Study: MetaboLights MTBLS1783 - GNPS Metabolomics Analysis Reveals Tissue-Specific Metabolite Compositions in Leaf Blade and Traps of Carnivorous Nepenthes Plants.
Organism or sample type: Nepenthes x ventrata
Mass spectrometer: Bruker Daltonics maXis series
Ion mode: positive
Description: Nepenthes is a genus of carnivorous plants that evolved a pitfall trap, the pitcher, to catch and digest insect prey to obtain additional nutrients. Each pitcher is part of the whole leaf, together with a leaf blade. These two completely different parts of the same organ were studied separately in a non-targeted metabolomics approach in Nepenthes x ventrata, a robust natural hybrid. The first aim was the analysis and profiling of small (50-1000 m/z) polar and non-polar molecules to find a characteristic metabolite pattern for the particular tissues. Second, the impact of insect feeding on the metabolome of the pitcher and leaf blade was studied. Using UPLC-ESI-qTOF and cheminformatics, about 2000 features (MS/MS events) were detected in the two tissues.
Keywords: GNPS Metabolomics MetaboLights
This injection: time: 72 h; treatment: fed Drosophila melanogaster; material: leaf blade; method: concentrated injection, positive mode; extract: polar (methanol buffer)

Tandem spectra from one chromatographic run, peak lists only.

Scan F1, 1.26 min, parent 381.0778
- Strong: 381.082
- Weak: 219.024, 201.078, 174.983, 149.809, 175.057, 108.948, 174.936, 226.952, 297.964, 201.024, 312.975

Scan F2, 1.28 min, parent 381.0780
- Strong: 381.081
- Weak: 219.027, 322.785, 106.956, 122.974, 220.030, 202.024, 244.992, 201.010, 275.050, 201.032, 190.980, 212.962, 314.069, 82.995, 313.058

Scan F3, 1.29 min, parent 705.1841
- Strong: 705.183
- Weak: 543.134, 403.061, 218.964, 544.143, 525.132, 212.956, 473.822, 394.885, 165.977, 315.944, 364.971, 196.979, 555.005, 136.939, 344.865, 459.920, 229.975, 298.995, 318.898, 359.030, 190.911

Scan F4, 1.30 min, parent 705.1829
- Strong: 705.188, 543.124
- Weak: 122.923, 365.107, 136.939, 544.139, 289.032, 150.977, 272.995, 484.912, 545.142, 245.053, 213.005, 332.958, 196.981, 455.863, 232.861, 404.885, 460.898, 310.292, 372.025, 659.411

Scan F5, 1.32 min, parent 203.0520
- Strong: 203.054
- Weak: 147.040, 113.007, 57.035, 102.091, 111.030, 173.031, 119.999, 155.019, 179.041, 130.036, 102.023, 103.030, 192.053, 147.024, 137.033, 143.020, 82.996, 138.032, 103.096, 149.031, 185.027

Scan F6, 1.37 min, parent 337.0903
- Strong: 155.018, 101.008, 217.016, 185.029, 200.970, 201.085, 114.008, 119.014, 113.010, 229.017, 181.009, 157.035, 165.135, 218.022, 280.016, 145.035
- Weak: 127.023, 199.013, 235.027, 248.029, 138.996, 171.013

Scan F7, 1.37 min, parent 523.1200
- Strong: 181.008, 365.102, 203.054, 162.997, 178.995
- Weak: 104.992, 366.114, 179.995, 305.069, 301.027, 271.031, 523.116, 120.985, 353.089, 521.103, 177.001, 162.803, 185.041, 204.056, 354.107, 196.976, 241.013

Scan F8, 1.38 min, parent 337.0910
- Strong: 219.035, 119.022, 62.981, 123.005, 217.021, 229.017, 69.049, 99.008, 237.045, 200.975, 173.027, 113.008, 125.006, 201.981, 126.015, 137.031, 167.054, 131.018, 295.185, 155.021, 147.051, 335.094

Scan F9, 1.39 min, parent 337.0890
- Strong: 217.019, 219.035, 82.997, 101.010, 200.974, 123.004, 131.018, 159.015, 335.093, 173.033, 181.007, 113.009, 231.039, 201.007, 119.021, 235.019, 97.015, 247.048, 69.034, 218.021, 156.018, 228.902

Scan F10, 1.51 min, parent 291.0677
- Strong: 291.068, 71.010
- Weak: 123.003, 182.041, 186.915, 179.035, 211.980, 103.023, 115.040, 97.037, 115.004, 158.943, 215.998, 143.950, 155.020, 96.044, 156.022, 84.080, 160.974, 225.224, 101.007, 110.979

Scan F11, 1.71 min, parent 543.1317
- Strong: 543.135
- Weak: 240.966, 387.057, 152.010, 381.077, 214.988, 290.067, 337.019, 233.980, 179.989, 203.974, 236.920, 237.991, 102.010, 259.958, 382.009, 527.038, 192.966, 232.003

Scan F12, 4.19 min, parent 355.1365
- Strong: 147.080, 175.075, 193.087, 148.084
- Weak: 137.059, 132.058, 194.088, 123.908, 289.067, 193.118, 119.084, 173.058, 175.114, 176.103, 235.061, 227.112, 149.059, 149.022, 277.061, 193.050, 176.080, 227.999

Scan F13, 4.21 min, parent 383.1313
- Strong: 383.131
- Weak: 299.126, 178.065, 161.072, 82.870, 202.111, 153.018, 208.187

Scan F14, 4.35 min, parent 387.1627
- Strong: 387.161
- Weak: 206.046, 206.072, 338.090, 101.072, 303.085, 145.065, 119.048, 167.073, 277.097

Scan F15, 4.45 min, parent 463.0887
- Strong: 287.054, 463.090
- Weak: 288.061, 155.967, 255.109, 289.054, 158.996, 175.037, 287.091

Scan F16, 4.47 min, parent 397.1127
- Strong: 189.054, 217.048, 235.060
- Weak: 272.109, 112.957, 190.059, 158.976, 378.164, 59.898, 154.018, 308.038, 147.043, 154.094, 339.005, 164.078

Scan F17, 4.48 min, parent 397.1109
- Strong: 217.049, 189.055, 235.061, 190.058
- Weak: 161.135, 123.042, 112.086, 178.046, 189.084, 212.091, 216.981, 167.069, 161.057, 71.067, 127.052, 173.060, 188.913, 190.179, 266.962, 236.061

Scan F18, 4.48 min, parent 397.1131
- Strong: 189.055, 217.049, 235.061, 190.058
- Weak: 218.058, 397.108, 115.056, 230.055, 241.072, 236.064, 178.048, 224.944, 142.969, 189.183, 166.041, 211.883, 139.036, 171.033, 230.085

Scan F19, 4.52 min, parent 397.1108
- Strong: 189.054, 217.050, 235.060
- Weak: 218.055, 190.061, 236.066, 161.060

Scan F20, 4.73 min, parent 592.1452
- Strong: 150.054, 592.143, 151.058
- Weak: 231.033, 181.050, 312.989, 375.085, 106.063, 442.084, 167.067, 94.064, 291.085, 160.075, 174.051, 387.016, 285.039, 311.056, 139.975, 310.017

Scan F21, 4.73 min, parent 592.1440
- Strong: 150.054
- Weak: 592.147, 151.059, 285.073, 546.504, 122.057, 181.053, 277.992, 189.051, 240.109, 273.068, 270.085, 271.077, 431.156, 123.045, 288.090, 227.027, 309.113, 242.078, 231.042

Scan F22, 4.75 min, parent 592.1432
- Strong: 150.055
- Weak: 151.058, 139.040, 592.146, 150.016, 127.041, 394.673, 271.057, 110.037, 201.048, 291.085, 271.992, 205.087, 301.067, 258.043, 343.113, 288.075, 301.036, 385.059

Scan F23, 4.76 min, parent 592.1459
- Strong: 150.054
- Weak: 592.140, 139.041, 151.061, 163.036, 422.128, 263.148, 291.054, 431.920, 259.063, 463.100, 122.845, 257.034, 245.086, 470.092, 345.067, 153.014

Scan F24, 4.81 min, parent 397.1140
- Strong: 235.059
- Weak: 236.062, 190.061, 151.040, 191.070, 395.132, 319.297, 302.980

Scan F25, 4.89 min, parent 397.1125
- Strong: 235.060
- Weak: 236.064, 190.063, 191.068, 151.039, 217.050, 193.050, 68.978, 161.059, 145.062

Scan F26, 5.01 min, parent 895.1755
- Strong: 153.017, 163.038, 283.061, 123.045, 421.092
- Weak: 315.050, 164.042, 316.050, 287.055, 259.059, 282.972, 895.180, 291.047, 284.070, 453.087, 563.116, 302.069, 139.037, 154.025, 559.158, 271.054, 455.092

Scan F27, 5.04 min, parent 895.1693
- Strong: 153.018, 283.059, 163.039
- Weak: 289.063, 453.084, 273.071, 421.102, 139.037, 455.100, 299.056, 443.095, 602.216, 288.051, 591.119, 247.071, 422.111, 512.077, 317.062, 435.107, 895.171, 272.065, 423.088

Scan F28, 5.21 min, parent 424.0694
- Strong: 153.017, 195.027, 155.016, 317.015, 141.001
- Weak: 361.037, 193.050, 335.023, 177.030, 307.024, 123.060, 407.045, 77.037, 137.021, 180.996, 282.059, 167.072, 281.049, 156.022, 257.045, 272.057, 284.031

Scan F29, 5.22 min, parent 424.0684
- Strong: 153.018, 195.029, 196.030, 335.024, 180.993, 183.014
- Weak: 407.047, 139.037, 155.016, 240.035, 225.025, 127.036, 123.046, 307.026, 154.018, 249.023, 289.014, 195.011, 206.946, 113.005, 342.989, 261.037

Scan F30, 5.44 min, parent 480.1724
- Strong: 153.017, 315.069
- Weak: 57.939, 85.028, 123.045, 127.040, 133.058, 427.123, 143.983, 149.024, 298.075, 224.010, 309.079, 303.048, 120.032

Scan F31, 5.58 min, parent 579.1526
- Strong: 139.038, 163.037, 123.043, 167.072, 259.057
- Weak: 127.037, 409.091, 289.071, 579.148, 291.083, 287.051, 301.078, 243.069, 164.039, 271.062, 411.116, 235.059, 218.055, 251.066, 429.121, 427.091, 166.940

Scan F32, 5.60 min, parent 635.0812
- Strong: 343.997, 345.004, 482.029, 483.040, 484.041, 363.019, 346.009, 139.042
- Weak: 357.003, 206.973, 318.989, 329.020, 465.043, 362.032, 496.076, 500.038, 315.000, 178.977, 187.137, 274.230, 286.003, 317.003

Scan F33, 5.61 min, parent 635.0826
- Strong: 343.999, 345.006, 317.013, 314.994, 301.989
- Weak: 500.045, 497.051, 482.029, 346.009, 483.035, 327.002, 324.980, 252.978, 329.006, 328.002, 363.018, 319.005, 285.997, 320.005, 484.032, 240.984, 260.982

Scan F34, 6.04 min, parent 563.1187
- Strong: 393.098, 271.061, 259.060, 563.116, 247.057, 189.015, 241.045, 163.039, 153.017
- Weak: 260.061, 164.044, 243.081, 118.947, 125.030, 111.007, 207.071, 223.033, 131.049, 123.049, 173.024, 124.046, 394.098

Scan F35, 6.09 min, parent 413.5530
- Strong: 153.019
- Weak: 173.127, 257.048, 201.124, 116.101, 224.951, 45.005, 127.037, 162.062, 135.046, 163.038, 123.043, 303.041, 79.022, 124.048, 249.070, 271.061, 87.044, 167.073, 175.042, 180.960, 236.010

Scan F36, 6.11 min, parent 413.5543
- Strong: 153.017, 123.045, 127.038
- Weak: 154.020, 86.096, 147.045, 137.058, 225.978, 152.047, 60.045, 314.996, 369.007, 178.980, 89.058, 234.942, 338.114, 358.987, 113.100, 195.063, 220.042, 97.027, 166.061

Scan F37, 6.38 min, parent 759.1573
- Strong: 407.044, 302.994, 341.009, 260.985, 408.046, 597.102, 263.001, 435.051, 305.019, 216.980, 418.054, 598.113
- Weak: 329.013, 123.047, 286.999, 281.014, 342.009, 234.993, 317.002, 304.003, 199.870, 285.992

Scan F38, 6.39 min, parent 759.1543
- Strong: 407.042, 302.991, 435.047, 597.104, 417.043, 276.983, 408.043
- Weak: 341.012, 303.999, 271.991, 230.941, 262.997, 359.021, 409.049, 600.123, 319.009, 406.045, 97.064, 274.996, 243.977, 232.992, 329.009

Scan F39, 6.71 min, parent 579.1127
- Strong: 247.060, 153.020, 283.059, 271.059, 287.053, 163.038, 229.054, 579.111, 154.023, 191.030
- Weak: 135.042, 187.043, 275.053, 165.056, 409.092, 299.055, 288.061, 265.050, 139.041, 139.152, 410.091, 272.061

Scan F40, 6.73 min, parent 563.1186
- Strong: 259.060, 271.059, 393.099, 123.044, 563.119
- Weak: 272.065, 260.063, 189.057, 412.103, 187.043, 247.059, 163.039, 217.049, 218.048, 241.043, 495.184, 203.075, 207.067, 174.059, 301.068, 162.063, 201.064

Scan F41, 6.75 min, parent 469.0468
- Strong: 153.018
- Weak: 154.021, 337.990, 361.948, 258.042, 422.011, 189.056, 257.045, 344.968, 358.973, 464.011, 203.031, 287.052, 98.955, 194.971, 463.010, 296.964, 217.971, 395.000, 447.016, 116.965, 123.047

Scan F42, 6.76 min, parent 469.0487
- Strong: 153.018, 154.021
- Weak: 152.051, 72.047, 125.029, 232.968, 308.015, 467.120, 223.934, 177.050, 257.041, 314.982, 197.132, 146.907, 208.985, 131.118, 243.017, 272.984, 296.985, 270.014, 311.094, 367.028

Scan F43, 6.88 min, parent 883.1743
- Strong: 153.018, 271.060, 259.061, 409.089, 287.054
- Weak: 260.066, 441.078, 154.022, 151.041, 303.049, 247.059, 288.061, 443.095, 272.062, 393.096, 563.114, 273.070, 229.088, 139.039, 411.107, 245.046, 283.061

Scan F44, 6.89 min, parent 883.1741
- Strong: 153.017, 271.060, 409.092, 259.060, 151.038
- Weak: 272.064, 283.058, 393.093, 563.123, 443.092, 123.043, 883.175, 303.053, 154.023, 247.059, 273.069, 139.036, 411.111, 287.056, 304.048, 403.087, 163.035

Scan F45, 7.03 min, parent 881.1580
- Strong: 153.018, 271.060, 441.080
- Weak: 287.056, 259.059, 409.095, 123.046, 289.070, 331.047, 247.060, 393.099, 415.075, 411.114, 881.155, 443.102, 541.106, 299.053, 151.043, 416.086, 442.086, 179.035, 154.024

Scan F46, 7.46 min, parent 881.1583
- Strong: 153.017, 271.061, 247.062
- Weak: 287.057, 123.044, 441.084, 409.092, 283.056, 295.063, 392.082, 163.040, 154.020, 331.039, 563.118, 291.049, 393.096, 179.037, 443.099, 315.054, 541.107, 397.080, 181.077

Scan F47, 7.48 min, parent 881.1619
- Strong: 153.019, 271.061
- Weak: 441.084, 331.044, 247.059, 295.062, 332.044, 711.129, 154.027, 259.062, 409.092, 291.050, 151.038, 248.064

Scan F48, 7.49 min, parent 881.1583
- Strong: 153.018, 271.059
- Weak: 247.059, 272.063, 287.057, 409.091, 441.083, 331.045, 283.061, 711.147, 123.044, 154.018, 179.030, 449.084, 291.047, 415.081, 407.071, 410.094, 574.114, 541.121

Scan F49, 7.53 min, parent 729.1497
- Strong: 153.018, 247.061, 127.037, 163.039, 123.043, 287.054, 289.069, 271.061
- Weak: 409.089, 441.087, 165.057, 299.056, 151.035, 272.064, 288.051, 559.126, 729.147, 295.063, 389.073, 135.045, 257.047, 128.043

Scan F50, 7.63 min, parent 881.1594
- Strong: 153.018, 271.062, 272.064, 441.085, 247.057
- Weak: 123.045, 154.020, 287.055, 163.038, 331.047, 410.090, 442.088, 711.133, 415.078, 409.095, 291.056, 273.061, 450.088, 712.131, 203.037, 392.700, 125.038

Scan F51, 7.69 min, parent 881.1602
- Strong: 153.018, 271.059, 441.079
- Weak: 247.059, 154.021, 123.044, 289.072, 541.108, 393.097, 163.039, 331.050, 409.095, 391.082, 421.087, 248.065, 563.110, 151.039, 475.063, 433.095, 881.158

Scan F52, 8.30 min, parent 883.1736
- Strong: 153.018, 271.059, 123.044, 441.083, 247.059, 272.062
- Weak: 287.055, 154.020, 295.058, 331.043, 409.091, 421.089, 883.173, 283.058, 393.092, 442.083, 163.039, 303.050, 410.092, 151.038, 289.068, 391.082

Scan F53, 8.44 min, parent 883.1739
- Strong: 153.018, 271.060, 247.059, 123.044, 441.081
- Weak: 272.062, 154.023, 409.090, 163.041, 883.179, 287.057, 124.046, 543.127, 295.061, 443.090, 259.059, 421.094, 151.038, 283.061, 139.037, 291.050, 300.062

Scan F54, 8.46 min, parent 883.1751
- Strong: 153.019, 271.059, 247.062, 441.080
- Weak: 123.044, 295.059, 287.055, 272.062, 151.040, 421.096, 303.051, 331.047, 417.090, 289.073, 420.137, 332.047, 883.173, 320.059, 391.075, 730.207, 387.094, 273.041

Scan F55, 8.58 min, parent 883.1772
- Strong: 153.018, 271.061, 409.093, 123.043, 283.062
- Weak: 272.064, 331.041, 295.061, 259.062, 163.040, 287.053, 449.080, 441.087, 247.061, 291.059, 255.068, 417.100, 154.018, 323.054, 563.092, 410.101, 711.130

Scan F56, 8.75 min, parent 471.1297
- Strong: 139.039
- Weak: 179.108, 141.064, 140.044, 171.059, 165.054, 134.853, 151.929, 181.051, 205.162

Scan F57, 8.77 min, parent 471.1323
- Strong: 139.038
- Weak: 181.049, 125.056, 153.061, 138.053, 209.082, 180.874, 123.047, 123.070, 295.819, 147.041, 165.094, 273.069, 403.151, 182.052

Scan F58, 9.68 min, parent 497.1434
- Strong: 139.039
- Weak: 147.048, 123.047, 207.061, 85.066, 151.038, 138.839, 335.027, 139.069, 125.102, 149.055, 261.114, 477.235, 140.043, 318.216, 99.042, 163.036, 316.057

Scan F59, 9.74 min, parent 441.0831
- Strong: 153.018, 179.035
- Weak: 271.061, 151.074, 177.089, 123.045, 152.841, 154.024, 287.050, 60.913, 86.951, 154.066, 117.069, 203.069, 168.062, 123.060, 334.082, 185.116, 247.070, 273.119, 127.040, 152.075

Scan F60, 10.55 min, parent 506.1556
- Strong: 344.102, 343.094, 345.108
- Weak: 300.113, 127.037, 97.026, 153.017, 344.148, 297.236, 124.044, 301.093, 335.112, 371.084, 403.108, 444.001
